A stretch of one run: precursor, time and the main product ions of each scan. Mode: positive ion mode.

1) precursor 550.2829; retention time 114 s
84.0497  100, 126.0604  545, 155.1212  174, 183.1185  194, 200.1436  1000, 201.1446  120, 204.0915  167, 228.1387  633, 313.1379  111, 347.1960  123

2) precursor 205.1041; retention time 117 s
115.0599  118, 118.0696  1000, 130.0703  175, 132.0847  345, 142.0704  238, 143.0773  400, 144.0853  491, 146.0645  925, 159.0977  188, 170.0648  173

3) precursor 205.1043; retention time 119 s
118.0702  1000, 130.0699  190, 132.0857  324, 142.0697  193, 143.0775  504, 144.0852  516, 146.0648  985, 159.0957  162, 170.0642  184, 188.0741  173

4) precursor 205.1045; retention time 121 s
115.0589  175, 118.0701  983, 130.0695  188, 132.0855  308, 142.0699  207, 143.0773  513, 144.0853  483, 146.0646  1000, 159.0964  172, 170.0642  188

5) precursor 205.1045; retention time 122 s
115.0593  193, 118.0702  1000, 130.0700  188, 132.0857  309, 142.0703  258, 143.0776  512, 144.0851  506, 146.0647  932, 159.0960  162, 170.0650  163

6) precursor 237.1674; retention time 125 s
72.0872  129, 107.0544  1000, 108.0586  41, 110.0775  25, 121.0702  32, 149.0630  72, 183.9182  39, 220.1383  208, 221.1398  45, 234.9409  22

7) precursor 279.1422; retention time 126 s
70.0707  91, 91.0601  169, 107.0533  60, 116.0757  249, 119.0532  122, 120.0835  57, 134.0641  68, 136.0798  1000, 137.0835  137, 249.0329  55

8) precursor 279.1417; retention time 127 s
70.0723  101, 91.0593  90, 116.0765  118, 118.0717  44, 119.0542  277, 130.0924  45, 134.0665  43, 136.0801  1000, 137.0813  67, 235.1476  55

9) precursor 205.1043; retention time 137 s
115.0592  195, 118.0700  1000, 130.0699  177, 132.0855  315, 142.0698  235, 143.0775  512, 144.0852  440, 146.0646  866, 159.0962  149, 170.0644  167

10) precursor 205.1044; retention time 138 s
115.0593  195, 118.0702  1000, 130.0698  206, 132.0856  313, 142.0698  244, 143.0774  482, 144.0853  457, 146.0648  928, 159.0965  166, 170.0645  172

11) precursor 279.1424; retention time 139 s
70.0722  51, 91.0591  198, 114.0586  35, 116.0765  274, 119.0526  188, 120.0572  25, 121.0324  29, 136.0800  1000, 137.0841  82, 144.0853  22

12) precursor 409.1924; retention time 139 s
110.0744  51, 132.0858  36, 144.0838  54, 146.0632  178, 147.0682  25, 156.0796  25, 159.0961  96, 188.0749  1000, 189.0783  115, 205.1014  192

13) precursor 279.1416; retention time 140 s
70.0723  64, 91.0600  214, 107.0572  22, 116.0762  266, 118.0700  32, 118.0910  21, 119.0538  193, 120.0543  24, 136.0803  1000, 137.0844  60

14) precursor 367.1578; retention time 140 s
130.0704  285, 132.0852  174, 144.0863  289, 146.0647  660, 156.0849  282, 170.0636  137, 188.0745  1000, 203.1215  159, 229.1009  402, 332.1148  290

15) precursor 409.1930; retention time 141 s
110.0765  64, 144.0867  23, 146.0646  216, 156.0802  41, 159.0961  72, 188.0744  1000, 189.0784  148, 205.0997  160, 206.1069  29, 325.1417  27

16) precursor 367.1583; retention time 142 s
120.0859  187, 130.0702  291, 132.0861  175, 144.0841  451, 146.0647  867, 156.0848  320, 188.0754  1000, 218.0712  218, 229.1001  420, 276.1255  176

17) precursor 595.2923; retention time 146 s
126.0591  768, 138.0611  158, 186.0813  176, 187.1122  267, 200.1406  128, 204.0911  642, 212.0967  342, 229.1224  459, 246.1494  1000, 449.2280  262

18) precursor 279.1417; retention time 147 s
70.0719  43, 91.0597  175, 107.0535  22, 116.0758  279, 119.0542  182, 120.0857  160, 123.0848  33, 136.0802  1000, 137.0837  79, 166.0908  29

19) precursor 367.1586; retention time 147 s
110.0764  331, 130.0700  282, 144.0847  440, 146.0643  783, 156.0854  363, 188.0739  1000, 218.0700  164, 229.1009  366, 258.1146  234, 332.1154  335

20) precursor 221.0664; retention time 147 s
107.0661  218, 108.0730  635, 158.0685  37, 159.0827  53, 169.0706  60, 170.0759  72, 173.0647  37, 185.0865  655, 186.0942  1000, 187.0979  80

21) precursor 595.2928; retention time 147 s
126.0606  572, 138.0592  158, 187.1109  183, 200.1435  151, 204.0907  436, 212.0957  306, 229.1226  489, 246.1484  1000, 247.1523  178, 449.2242  223

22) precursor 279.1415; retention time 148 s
70.0713  81, 91.0597  165, 114.0587  22, 116.0755  247, 118.0696  26, 119.0539  206, 120.0863  92, 136.0803  1000, 137.0838  63

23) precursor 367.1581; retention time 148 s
110.0758  313, 130.0701  273, 132.0854  205, 144.0854  443, 146.0650  708, 156.0843  381, 188.0749  1000, 229.1005  324, 258.1151  165, 332.1162  239

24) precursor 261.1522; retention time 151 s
69.0771  65, 84.0506  1000, 86.1014  784, 110.0778  122, 130.0539  226, 132.1071  167, 142.0547  97, 146.0650  66, 198.1170  328, 244.1208  112

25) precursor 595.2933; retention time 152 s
126.0599  650, 138.0599  139, 187.1134  238, 200.1425  136, 204.0903  446, 212.0953  310, 229.1221  500, 246.1490  1000, 247.1491  155, 449.2268  218

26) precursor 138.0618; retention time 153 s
78.0401  369, 79.0475  219, 80.0545  41, 96.0499  216, 106.0354  21, 108.0498  120, 109.0571  22, 111.0370  32, 124.0440  97, 138.0596  1000

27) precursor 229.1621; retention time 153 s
69.0740  21, 70.0714  286, 71.0740  33, 84.0878  20, 86.1021  562, 87.1048  21, 110.0758  81, 116.0756  1000, 117.0794  26, 138.0962  27

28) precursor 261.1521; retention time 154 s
84.0497  1000, 84.0868  86, 86.1024  540, 110.0756  177, 130.0551  256, 132.1078  258, 142.0535  228, 152.1107  163, 198.1170  258, 244.1234  102

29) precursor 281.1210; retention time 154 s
70.0723  117, 91.0600  116, 116.0746  162, 119.0546  109, 120.0856  1000, 136.0806  651, 137.0646  354, 162.0227  337, 166.0900  115, 220.0640  194

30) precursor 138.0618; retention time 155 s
78.0400  375, 79.0474  223, 80.0544  48, 96.0498  241, 106.0331  21, 108.0493  99, 109.0559  16, 111.0368  28, 124.0441  104, 138.0597  1000

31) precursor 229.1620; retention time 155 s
69.0778  35, 70.0717  241, 86.1020  441, 87.1055  34, 110.0765  35, 116.0757  1000, 117.0775  47, 185.0747  27

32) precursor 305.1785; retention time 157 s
84.0869  85, 85.0338  113, 86.1012  81, 100.0814  1000, 101.0831  81, 125.0640  112, 146.0855  321, 244.0289  80, 259.1677  121, 264.2113  109

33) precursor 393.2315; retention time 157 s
150.0602  254, 150.0960  231, 164.1116  323, 179.0386  307, 196.0655  288, 198.1185  356, 216.1279  734, 230.1434  729, 309.1842  1000, 357.2054  468

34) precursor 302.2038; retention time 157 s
70.0722  199, 85.0347  234, 100.0812  1000, 102.0972  485, 123.1215  192, 125.0651  305, 146.0870  266, 187.1120  470, 244.0304  143, 245.1325  251

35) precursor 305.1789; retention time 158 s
85.0338  107, 100.0812  1000, 101.0842  76, 125.0643  149, 132.1059  74, 137.1114  152, 146.0860  357, 245.1329  99, 259.1706  94, 264.2114  97

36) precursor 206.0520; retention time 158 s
104.0535  45, 118.0707  59, 132.0496  798, 144.0494  60, 146.0650  90, 148.0437  86, 160.0437  211, 162.0587  88, 178.0534  1000, 179.0569  78

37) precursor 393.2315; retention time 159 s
150.0968  506, 178.0565  223, 196.0646  305, 197.0844  263, 198.1163  269, 216.1261  748, 230.1424  374, 231.1751  203, 309.1844  1000, 357.2059  340

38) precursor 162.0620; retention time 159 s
89.0440  171, 116.0548  229, 117.0584  34, 123.0454  33, 137.0629  32, 144.0492  1000, 144.0863  56, 145.0383  46, 146.0650  35, 162.0599  473

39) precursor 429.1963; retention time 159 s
120.0855  251, 145.0322  245, 152.0751  188, 166.0901  641, 177.0596  1000, 182.0852  235, 213.1268  191, 345.1458  808, 346.1532  193, 375.1561  283

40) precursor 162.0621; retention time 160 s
89.0451  149, 116.0539  210, 134.0651  24, 137.0666  28, 144.0493  1000, 144.0855  39, 145.0511  69, 146.0661  21, 162.0595  441

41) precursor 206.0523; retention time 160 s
104.0552  68, 118.0714  24, 132.0493  835, 133.0519  34, 148.0462  42, 160.0435  206, 162.0580  39, 178.0542  1000, 179.0579  51, 206.0497  28

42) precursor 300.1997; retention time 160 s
70.0728  357, 84.0875  74, 85.0342  125, 86.1008  137, 110.0756  331, 125.0662  107, 136.0659  75, 137.0640  330, 187.1121  1000, 236.1319  105

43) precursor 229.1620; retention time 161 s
70.0715  310, 72.0873  29, 86.1022  393, 87.1052  26, 116.0756  1000, 117.0785  45

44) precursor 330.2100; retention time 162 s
70.0708  263, 86.1020  141, 110.0753  96, 116.0769  49, 120.0866  113, 130.0929  58, 162.0591  75, 183.1512  48, 217.1232  1000, 218.1260  79

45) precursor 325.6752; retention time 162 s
70.0714  463, 84.0863  126, 110.0779  163, 116.0759  273, 120.0863  1000, 137.0647  346, 144.0855  550, 158.0972  246, 183.0792  150, 213.1276  440

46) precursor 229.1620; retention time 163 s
70.0716  327, 72.0866  23, 86.1022  409, 116.0755  1000, 117.0779  37, 149.0646  21

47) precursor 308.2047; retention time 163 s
84.0857  56, 137.1118  1000, 138.1141  73, 220.1842  101, 221.1684  381, 222.1721  68, 262.1940  173, 264.2113  597, 265.2137  94, 266.1894  350

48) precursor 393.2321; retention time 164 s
120.0852  108, 164.1115  420, 196.1373  202, 212.1319  214, 230.1424  1000, 307.1689  112, 309.1830  791, 310.1888  159, 355.1890  123, 357.2053  224

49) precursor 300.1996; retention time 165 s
70.0717  302, 84.0871  78, 110.0764  105, 136.0663  1000, 137.0675  86, 141.1064  150, 169.1012  66, 187.1127  67, 229.1582  525, 230.1615  69

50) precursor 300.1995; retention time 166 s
70.0714  516, 84.0861  95, 86.1022  53, 110.0764  113, 136.0661  308, 137.0622  53, 141.1068  185, 183.1530  103, 229.1581  1000, 230.1569  70

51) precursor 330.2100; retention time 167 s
70.0723  608, 86.1027  204, 110.0762  725, 120.0876  109, 153.1071  120, 171.1180  197, 217.1218  918, 229.1582  1000, 282.1834  792, 328.1901  372

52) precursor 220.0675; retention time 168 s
104.0538  226, 105.0627  415, 120.0850  153, 133.0570  1000, 144.0849  116, 145.0895  233, 146.0300  142, 160.0443  189, 161.0521  757, 178.0541  268

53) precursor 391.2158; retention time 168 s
150.0958  171, 164.1113  154, 212.1324  178, 216.1264  344, 230.1426  1000, 231.1445  122, 307.1692  314, 309.1838  327, 355.1894  305, 357.2052  94

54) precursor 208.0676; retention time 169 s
116.0546  104, 134.0647  150, 144.0493  232, 148.0441  70, 162.0597  1000, 163.0628  68

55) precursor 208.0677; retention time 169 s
92.0549  25, 116.0545  140, 134.0648  186, 144.0493  277, 148.0440  87, 162.0597  1000, 163.0628  68

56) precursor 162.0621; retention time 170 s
89.0442  390, 105.0499  66, 106.0699  55, 107.0548  143, 116.0546  1000, 117.0594  91, 133.0569  71, 134.0649  363, 144.0502  704, 162.0596  538

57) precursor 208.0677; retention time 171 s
92.0552  24, 116.0545  143, 134.0649  175, 144.0494  278, 145.0529  20, 148.0442  84, 162.0598  1000, 163.0631  65

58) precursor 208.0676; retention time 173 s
92.0552  24, 116.0547  142, 134.0649  180, 144.0495  284, 145.0526  21, 148.0444  86, 162.0598  1000, 163.0627  67

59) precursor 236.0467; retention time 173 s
105.0628  96, 116.0544  108, 133.0575  320, 134.0647  124, 144.0504  155, 161.0518  483, 162.0593  1000, 176.0742  138, 178.0550  211, 210.0502  100

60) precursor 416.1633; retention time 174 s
162.0597  1000, 163.0626  103, 190.0543  204, 191.0569  24, 208.0646  354, 209.0681  39

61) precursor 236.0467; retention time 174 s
116.0557  209, 133.0568  381, 144.0489  253, 146.0675  163, 148.0441  150, 161.0529  550, 162.0591  1000, 176.0737  183, 178.0533  316, 208.0090  150

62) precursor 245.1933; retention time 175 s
85.0351  117, 86.1018  1000, 102.0967  117, 123.1223  121, 144.0493  131, 162.0597  976, 202.0212  111, 210.0470  130, 230.0847  150, 238.0423  201

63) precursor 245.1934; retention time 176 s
69.0766  52, 84.0859  48, 85.0355  83, 86.1020  1000, 102.0967  43, 123.1212  117, 144.0484  48, 162.0585  108, 175.1240  68, 220.0333  49

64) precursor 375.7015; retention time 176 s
70.0719  354, 86.1014  251, 136.0802  1000, 158.0980  245, 175.1244  347, 185.0966  163, 213.0921  206, 223.1123  311, 279.1375  562, 321.1570  159

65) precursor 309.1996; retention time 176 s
107.0520  102, 110.0773  175, 114.1088  114, 137.0645  1000, 162.0590  188, 179.0749  202, 206.1204  136, 250.1487  535, 292.1647  179, 309.1977  249

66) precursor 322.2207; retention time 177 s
146.0642  171, 151.1276  1000, 159.0955  148, 188.0748  347, 234.1991  114, 235.1835  426, 276.2101  195, 278.2255  962, 279.2295  182, 280.2061  417

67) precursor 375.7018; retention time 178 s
70.0714  595, 86.1016  172, 136.0806  752, 158.0970  202, 175.1238  344, 185.0979  259, 213.0918  169, 216.0919  302, 223.1131  252, 279.1375  1000

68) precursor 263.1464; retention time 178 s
70.0717  71, 89.0451  27, 103.0593  126, 116.0753  275, 117.0379  106, 120.0858  1000, 121.0891  76, 145.0327  415, 149.0641  98, 177.0592  449

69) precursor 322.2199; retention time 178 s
146.0634  118, 151.1268  538, 160.0800  155, 162.0601  148, 188.0743  199, 235.1855  278, 278.1364  225, 278.2260  514, 280.2045  239, 322.2156  1000

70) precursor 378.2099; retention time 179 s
70.0716  378, 86.1017  161, 136.0812  447, 169.1391  104, 213.0900  119, 216.0923  250, 223.1110  115, 279.1368  1000, 280.1425  161, 376.1014  135

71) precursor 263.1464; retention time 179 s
70.0718  53, 93.0760  22, 103.0591  106, 116.0755  242, 117.0385  21, 120.0858  1000, 121.0890  65, 145.0334  65, 177.0599  73

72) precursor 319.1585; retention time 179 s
132.0494  67, 146.0643  95, 231.0803  244, 233.1445  88, 259.1225  295, 277.1327  1000, 278.1357  120, 284.1194  180, 302.1281  339, 303.1316  70

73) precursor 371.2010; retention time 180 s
110.0754  234, 114.0966  342, 116.0760  394, 146.0646  304, 162.0580  137, 171.0800  436, 195.0807  141, 196.0653  1000, 197.0661  145, 324.1961  200

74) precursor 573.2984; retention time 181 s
171.1171  860, 199.1122  566, 213.0918  1000, 242.1536  442, 243.1372  597, 244.0963  476, 314.1383  620, 341.1482  629, 442.1951  482, 472.2429  489

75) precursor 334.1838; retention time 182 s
70.0714  304, 107.0538  286, 114.0958  209, 120.0856  754, 146.0644  570, 173.1335  792, 187.1110  896, 206.1213  1000, 290.2257  228, 319.2070  409

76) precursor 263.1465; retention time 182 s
70.0713  77, 93.0751  21, 103.0596  111, 116.0755  238, 120.0857  1000, 121.0885  59, 186.0588  55

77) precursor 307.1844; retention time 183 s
70.0717  1000, 84.0869  221, 86.1017  154, 110.0755  271, 112.0921  783, 130.0686  138, 137.0643  445, 156.0844  123, 170.0990  326, 203.0388  145

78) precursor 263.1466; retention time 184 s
70.0717  56, 84.0860  22, 93.0760  20, 103.0596  106, 116.0757  240, 120.0858  1000, 121.0892  70

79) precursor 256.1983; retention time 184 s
94.0708  24, 96.0861  30, 120.0861  29, 122.1017  32, 124.1172  29, 220.1745  447, 221.1772  51, 238.1840  645, 239.1863  59, 256.1944  1000

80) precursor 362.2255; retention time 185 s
85.0341  435, 95.0914  417, 137.1012  452, 139.0809  187, 144.1074  197, 155.1130  165, 165.0956  629, 197.0849  1000, 239.1325  536, 362.2201  958

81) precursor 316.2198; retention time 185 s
81.0754  157, 84.0858  283, 102.0961  1000, 110.0758  289, 115.0430  147, 123.1221  488, 128.1128  176, 170.0652  131, 173.1314  94, 179.0408  124

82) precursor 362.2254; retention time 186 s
85.0341  287, 95.0908  254, 109.1065  122, 137.1011  295, 139.0802  134, 165.0955  332, 197.0851  1000, 239.0954  164, 239.1317  303, 362.2206  395

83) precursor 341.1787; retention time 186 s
86.1033  169, 108.0491  1000, 122.0659  337, 126.0605  637, 138.0596  415, 162.0589  635, 166.0548  855, 251.1433  331, 297.1484  879, 341.1739  663

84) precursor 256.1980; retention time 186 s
108.0869  75, 112.1174  61, 120.0850  108, 199.0794  99, 220.1739  475, 221.1769  81, 225.0583  289, 238.1850  759, 239.1874  114, 256.1951  1000

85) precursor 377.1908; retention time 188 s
70.0719  244, 120.0861  243, 204.0701  158, 227.1218  334, 255.1184  174, 263.1433  428, 301.1223  1000, 302.1282  126, 343.1318  651, 344.1330  135

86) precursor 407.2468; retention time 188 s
86.1020  165, 136.0826  225, 164.1119  410, 196.1368  228, 212.1341  258, 230.1432  1000, 323.2002  764, 324.2032  170, 353.2116  187, 371.2206  283

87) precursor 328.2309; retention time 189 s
70.0717  665, 86.1028  147, 107.0540  60, 110.0764  48, 169.1379  113, 183.1531  81, 215.1430  898, 216.1447  73, 229.1585  1000, 230.1620  94

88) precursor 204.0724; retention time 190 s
90.0526  94, 115.0573  100, 116.0546  132, 117.0625  1000, 119.0401  138, 144.0489  169, 145.0567  727, 162.0591  301, 172.0441  146, 190.0594  79

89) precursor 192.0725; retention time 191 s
91.0600  28, 104.0544  21, 118.0700  53, 128.0542  523, 129.0548  49, 132.0490  172, 146.0646  1000, 147.0679  60

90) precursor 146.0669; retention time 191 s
77.0451  29, 91.0601  158, 101.0436  37, 105.0497  78, 117.0627  110, 118.0708  64, 128.0543  1000, 129.0506  347, 130.0467  56, 146.0645  394

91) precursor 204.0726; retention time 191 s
117.0627  1000, 118.0671  89, 119.0422  110, 137.0507  85, 144.0485  138, 145.0567  706, 146.0644  98, 160.0813  117, 162.0598  279, 172.0417  85

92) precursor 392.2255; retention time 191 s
70.0715  210, 86.1022  73, 120.0857  47, 136.0812  36, 181.1010  74, 182.0854  46, 183.1527  43, 279.1376  1000, 280.1411  166, 392.2233  35

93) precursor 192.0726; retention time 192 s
91.0597  24, 104.0546  21, 118.0699  60, 128.0542  546, 129.0550  50, 132.0491  192, 146.0647  1000, 147.0679  63

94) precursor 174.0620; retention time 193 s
91.0597  81, 104.0559  72, 105.0502  30, 117.0630  32, 118.0701  91, 128.0544  1000, 129.0518  98, 132.0495  309, 146.0647  761, 147.0680  55

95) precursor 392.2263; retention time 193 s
216.0917  1000, 217.0952  120, 230.1065  122, 240.0914  463, 241.0969  79, 246.1021  112, 268.0863  70, 279.1376  180, 300.1128  618, 301.1148  101

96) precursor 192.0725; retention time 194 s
91.0600  26, 104.0547  25, 118.0701  63, 128.0543  568, 129.0553  55, 132.0492  210, 146.0647  1000, 147.0680  60

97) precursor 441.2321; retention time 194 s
120.0857  507, 198.0956  403, 230.1220  183, 246.1159  224, 264.1266  663, 311.1795  172, 357.1839  1000, 358.1869  234, 387.1945  162, 405.2050  401

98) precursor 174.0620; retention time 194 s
91.0598  83, 104.0543  142, 105.0507  40, 117.0619  68, 118.0699  112, 128.0542  1000, 129.0519  174, 132.0489  438, 146.0643  814, 147.0675  97

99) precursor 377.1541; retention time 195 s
172.0914  138, 198.0701  37, 200.0858  54, 216.0807  96, 243.0913  1000, 244.0935  118, 359.1376  44, 377.1485  338

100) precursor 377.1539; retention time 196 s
172.0916  177, 198.0706  40, 200.0862  54, 216.0807  101, 243.0912  1000, 244.0945  126, 359.1374  49, 377.1488  316

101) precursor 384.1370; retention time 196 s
110.0757  48, 120.0868  38, 146.0655  112, 159.0963  110, 162.0594  1000, 163.0630  79, 190.0542  131, 204.0688  58, 207.0714  36, 222.0797  93

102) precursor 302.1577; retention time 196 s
114.0598  80, 116.0752  69, 130.0699  135, 132.0855  351, 142.0696  73, 144.0858  106, 159.0965  1000, 160.0997  85, 170.0642  160, 231.1230  52

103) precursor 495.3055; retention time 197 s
112.1174  67, 129.1434  45, 155.1231  97, 225.0953  75, 421.2147  106, 452.2570  87, 466.2726  258, 467.2751  99, 478.2720  112, 495.2989  1000

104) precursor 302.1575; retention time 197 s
114.0604  71, 116.0765  67, 130.0703  142, 132.0857  340, 142.0698  57, 144.0854  93, 159.0964  1000, 160.1003  82, 170.0642  169, 231.1246  44

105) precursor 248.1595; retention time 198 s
84.0867  137, 91.0595  128, 112.1170  217, 113.0762  112, 131.0546  111, 147.0485  113, 155.1229  615, 210.0717  158, 225.0953  1000, 226.0981  139

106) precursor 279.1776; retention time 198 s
84.0877  176, 103.0586  146, 110.0766  182, 120.0862  1000, 130.0705  292, 130.0921  106, 132.0859  297, 159.0968  404, 170.0644  729, 221.1077  110

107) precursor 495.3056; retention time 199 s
112.1174  71, 155.1227  115, 225.0952  79, 350.1780  55, 421.2150  108, 452.2574  93, 466.2727  290, 467.2758  99, 478.2727  128, 495.2993  1000

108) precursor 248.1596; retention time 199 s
84.0866  141, 107.0545  140, 112.1172  262, 113.0760  133, 120.0618  105, 131.0542  111, 155.1228  638, 210.0714  146, 225.0951  1000, 226.0983  145

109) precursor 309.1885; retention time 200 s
110.0750  151, 114.0968  371, 131.1226  236, 134.0655  92, 137.0651  1000, 146.0651  104, 177.0583  124, 250.1465  103, 293.0904  92, 293.1173  88

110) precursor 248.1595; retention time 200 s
84.0864  157, 91.0597  106, 107.0544  125, 112.1172  229, 113.0760  136, 131.0539  108, 155.1225  628, 210.0717  169, 225.0949  1000, 226.0979  140

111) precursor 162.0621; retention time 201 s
89.0453  164, 94.0713  76, 116.0542  442, 118.0689  58, 120.0495  66, 122.0644  125, 129.0480  49, 144.0490  324, 146.0645  68, 162.0592  1000

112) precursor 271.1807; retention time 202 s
84.0868  169, 107.0542  1000, 112.1173  388, 135.0488  138, 150.0723  525, 155.1224  592, 163.0801  219, 165.0956  214, 191.0747  421, 206.1214  143

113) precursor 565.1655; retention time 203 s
177.0589  802, 267.1737  398, 325.0732  584, 337.0730  396, 349.0729  402, 379.0833  1000, 391.0829  540, 409.0943  612, 427.1029  432, 511.1259  467

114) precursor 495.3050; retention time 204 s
112.1174  102, 155.1223  270, 229.2059  141, 251.0742  140, 265.0891  495, 421.2144  112, 466.2718  309, 478.2713  132, 493.2828  689, 495.2978  1000

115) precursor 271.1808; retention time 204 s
84.0866  189, 107.0543  1000, 112.1169  459, 135.0483  164, 150.0721  588, 151.0771  124, 155.1226  528, 163.0797  224, 165.0959  237, 191.0743  398

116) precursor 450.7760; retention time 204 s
86.1019  572, 141.1076  218, 155.1226  428, 175.1239  299, 183.1165  371, 200.1437  1000, 201.1444  245, 228.1387  315, 259.1440  423, 432.2578  385

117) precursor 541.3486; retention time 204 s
129.1435  228, 191.0746  1000, 192.0778  156, 248.1320  182, 265.1592  138, 295.1689  153, 362.2467  134, 377.2581  480, 378.2589  128, 464.2543  176

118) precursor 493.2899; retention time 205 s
119.0544  72, 155.1228  278, 219.0621  85, 229.2061  209, 251.0742  209, 265.0896  753, 266.0932  155, 464.2572  118, 466.2722  82, 493.2833  1000

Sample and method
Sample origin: Mus musculus
MS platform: impact
Preparation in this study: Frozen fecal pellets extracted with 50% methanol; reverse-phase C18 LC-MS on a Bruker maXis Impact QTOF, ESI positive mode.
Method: LC-MS C18 positive ESI, maXis Impact
Health: Chagas disease (infected)
Extract: 50% methanol
Infection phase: post
Material: feces
Treatment: Trypanosoma cruzi infection (CL+Luc)
Latitude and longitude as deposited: 32.84 N, 117.26 W
Time: day 21 post-infection
MassIVE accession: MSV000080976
